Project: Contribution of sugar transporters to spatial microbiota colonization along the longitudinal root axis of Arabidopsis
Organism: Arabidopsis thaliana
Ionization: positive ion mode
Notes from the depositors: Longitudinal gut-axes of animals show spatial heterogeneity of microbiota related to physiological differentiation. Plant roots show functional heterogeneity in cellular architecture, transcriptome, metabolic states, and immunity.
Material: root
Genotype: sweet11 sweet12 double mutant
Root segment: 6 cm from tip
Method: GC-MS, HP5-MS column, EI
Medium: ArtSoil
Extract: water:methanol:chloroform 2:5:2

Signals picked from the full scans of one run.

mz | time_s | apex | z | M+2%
369.1 | 1288 | 8.7e3 | - | -
204.1 | 1297 | 2.2e4 | 1 | 13
217.1 | 1297 | 1.1e4 | - | -
324.2 | 1317 | 1.8e4 | 1 | 14
361.2 | 1317 | 1.7e4 | 1 | 19
103.0 | 1317 | 8.1e3 | - | -
217.1 | 1317 | 1.8e4 | - | -
204.1 | 1319 | 5.4e4 | 1 | 10
369.1 | 1329 | 9.7e3 | 1 | 25
355.1 | 1329 | 5.7e4 | 1 | 25
221.1 | 1329 | 5.5e4 | 1 | 16
281.0 | 1329 | 5.3e4 | 1 | 18
73.1 | 1329 | 4.3e4 | - | -
429.1 | 1329 | 4.1e4 | 1 | -
295.1 | 1329 | 2.0e4 | 1 | 20
341.0 | 1329 | 1.6e4 | 1 | 26
431.1 | 1329 | 1.3e4 | 1 | 11
503.1 | 1329 | 1.3e4 | 1 | -
267.0 | 1329 | 9.6e3 | - | -
281.0 | 1373 | 4.2e4 | 1 | 19
221.1 | 1373 | 3.9e4 | 1 | 15
341.0 | 1373 | 1.1e4 | 1 | -
431.1 | 1373 | 7.9e3 | 1 | 17
355.1 | 1373 | 3.7e4 | 1 | 24
429.1 | 1373 | 2.6e4 | 1 | -
295.1 | 1373 | 1.3e4 | 1 | 25
503.1 | 1373 | 9.0e3 | - | -
267.0 | 1373 | 7.6e3 | - | -
369.1 | 1373 | 7.4e3 | 1 | 22
297.1 | 1383 | 7.9e3 | 1 | 21
129.0 | 1399 | 7.7e3 | - | -
83.1 | 1411 | 1.3e4 | 1 | -
129.0 | 1411 | 8.8e3 | - | -
255.1 | 1411 | 8.1e3 | 1 | 24
393.2 | 1420 | 8.1e3 | - | -
217.1 | 1421 | 1.2e4 | 1 | 16
355.1 | 1422 | 2.7e4 | 1 | 26
295.1 | 1422 | 9.4e3 | - | -
221.1 | 1422 | 2.9e4 | 1 | 17
429.1 | 1422 | 1.8e4 | 1 | -
